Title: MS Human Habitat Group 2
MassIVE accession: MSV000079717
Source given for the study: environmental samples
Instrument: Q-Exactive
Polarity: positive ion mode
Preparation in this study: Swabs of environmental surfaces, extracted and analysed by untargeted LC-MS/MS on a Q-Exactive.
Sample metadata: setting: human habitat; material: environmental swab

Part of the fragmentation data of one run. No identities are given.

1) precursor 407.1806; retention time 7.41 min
peak_list <- data.frame(m_z = c(407.180, 361.333, 361.292, 360.323, 338.114, 327.236, 270.047, 269.039, 243.038, 241.047, 203.068, 152.129, 133.087, 125.871, 89.061, 85.103),
  RelativeIntensity = c(100.00, 9.58, 1.85, 13.35, 2.53, 1.75, 9.39, 59.52, 1.85, 2.17, 1.54, 1.33, 1.76, 1.63, 5.48, 1.44))

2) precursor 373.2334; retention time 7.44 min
peak_list <- data.frame(m_z = c(373.238, 328.231, 327.227, 230.921, 230.107, 197.168, 169.218, 130.884, 127.869, 97.903, 90.977, 77.030),
  RelativeIntensity = c(21.95, 23.61, 100.00, 3.10, 2.88, 2.62, 2.51, 2.35, 2.48, 2.59, 64.45, 2.38))

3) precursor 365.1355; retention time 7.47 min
peak_list <- data.frame(m_z = c(319.228, 303.237, 257.231, 230.202, 184.891, 163.000, 161.889, 133.103, 126.087, 110.073, 102.120, 101.125, 95.086, 91.872, 90.978),
  RelativeIntensity = c(39.58, 100.00, 29.17, 24.07, 92.86, 50.77, 21.45, 27.49, 24.10, 37.69, 20.89, 19.32, 32.82, 20.64, 82.82))

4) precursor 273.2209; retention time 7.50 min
peak_list <- data.frame(m_z = c(273.221, 249.959, 233.077, 232.073, 217.161, 201.167, 176.009, 174.011, 165.010, 163.115, 150.105, 123.082, 121.066, 111.082, 109.077, 97.066, 88.077, 81.071),
  RelativeIntensity = c(100.00, 1.67, 2.53, 7.09, 1.68, 7.64, 2.15, 3.25, 2.91, 2.13, 10.31, 2.04, 1.51, 1.69, 1.53, 2.21, 2.84, 3.07))

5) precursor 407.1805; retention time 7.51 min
peak_list <- data.frame(m_z = c(407.181, 390.183, 389.172, 361.331, 360.324, 270.048, 269.039, 268.217, 263.963, 241.046, 230.045, 208.762, 206.211, 195.126, 89.061, 85.077),
  RelativeIntensity = c(100.00, 2.41, 4.95, 8.84, 16.80, 7.93, 59.86, 2.37, 2.20, 2.26, 1.99, 1.75, 2.26, 2.29, 8.87, 1.97))

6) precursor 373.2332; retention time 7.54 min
peak_list <- data.frame(m_z = c(373.238, 328.236, 327.227, 221.117, 156.102, 134.897, 106.859, 90.977, 80.949, 77.993),
  RelativeIntensity = c(20.23, 22.73, 100.00, 3.35, 3.77, 2.81, 3.16, 59.38, 3.22, 3.06))

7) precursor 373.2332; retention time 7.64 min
peak_list <- data.frame(m_z = c(373.238, 328.230, 327.227, 327.193, 90.977, 89.061, 87.075),
  RelativeIntensity = c(29.71, 27.25, 100.00, 5.32, 64.06, 5.00, 2.49))

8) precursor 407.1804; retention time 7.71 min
peak_list <- data.frame(m_z = c(407.180, 361.332, 360.325, 270.047, 269.039, 253.122, 241.047, 156.154, 135.004, 112.007, 90.978, 89.061, 80.949, 78.872),
  RelativeIntensity = c(100.00, 7.28, 17.74, 10.26, 58.20, 2.18, 3.37, 1.83, 2.81, 1.85, 1.95, 2.13, 2.10, 1.70))

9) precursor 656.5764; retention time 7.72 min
peak_list <- data.frame(m_z = c(524.480, 523.482, 411.353, 384.326, 383.321, 301.839, 226.954, 216.926, 203.168, 177.113, 158.966, 145.124, 133.088, 133.078, 117.092, 103.077, 99.082, 95.087, 90.978, 89.060, 87.045, 82.947, 80.949),
  RelativeIntensity = c(5.43, 18.75, 8.89, 7.04, 26.00, 5.15, 6.13, 29.30, 7.69, 6.63, 22.02, 11.04, 26.37, 5.66, 10.19, 4.54, 6.88, 6.68, 23.90, 100.00, 6.75, 4.39, 21.51))

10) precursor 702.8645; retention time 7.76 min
peak_list <- data.frame(m_z = c(430.913, 362.926, 294.939, 227.955, 226.951, 158.964, 90.977),
  RelativeIntensity = c(6.19, 19.40, 6.34, 4.33, 100.00, 51.71, 41.87))

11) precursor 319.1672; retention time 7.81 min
peak_list <- data.frame(m_z = c(319.166, 278.145, 274.855, 273.861, 272.860, 269.901, 256.844, 254.849, 252.876, 246.861, 244.864, 234.860, 217.905, 216.852, 199.894, 198.841, 184.889, 149.072, 113.965, 90.978, 80.949),
  RelativeIntensity = c(100.00, 1.66, 50.98, 4.99, 13.24, 1.51, 15.75, 5.60, 1.13, 1.61, 3.92, 13.55, 1.89, 3.64, 1.61, 2.24, 8.78, 2.08, 1.36, 1.57, 1.17))

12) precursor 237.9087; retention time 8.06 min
peak_list <- data.frame(m_z = c(237.909, 234.905, 231.935, 228.915, 219.900, 218.931, 216.893, 215.938, 215.918, 213.926, 203.941, 201.924, 200.919, 192.912, 183.914, 175.099, 163.076, 155.976, 133.088, 119.087, 113.965, 105.035, 99.045, 90.978, 89.060, 87.045, 84.961, 81.071),
  RelativeIntensity = c(100.00, 6.59, 6.45, 7.48, 8.24, 15.26, 6.47, 8.36, 9.06, 71.88, 7.71, 7.34, 11.94, 6.56, 28.17, 6.59, 38.06, 6.41, 47.14, 9.84, 8.20, 27.69, 6.72, 30.18, 95.90, 11.65, 70.65, 9.26))

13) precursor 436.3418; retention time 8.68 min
peak_list <- data.frame(m_z = c(423.014, 381.880, 378.800, 297.742, 167.036, 150.029, 149.023, 113.133, 107.847, 96.126),
  RelativeIntensity = c(3.08, 2.49, 2.67, 2.74, 15.11, 11.72, 100.00, 2.91, 2.53, 2.34))
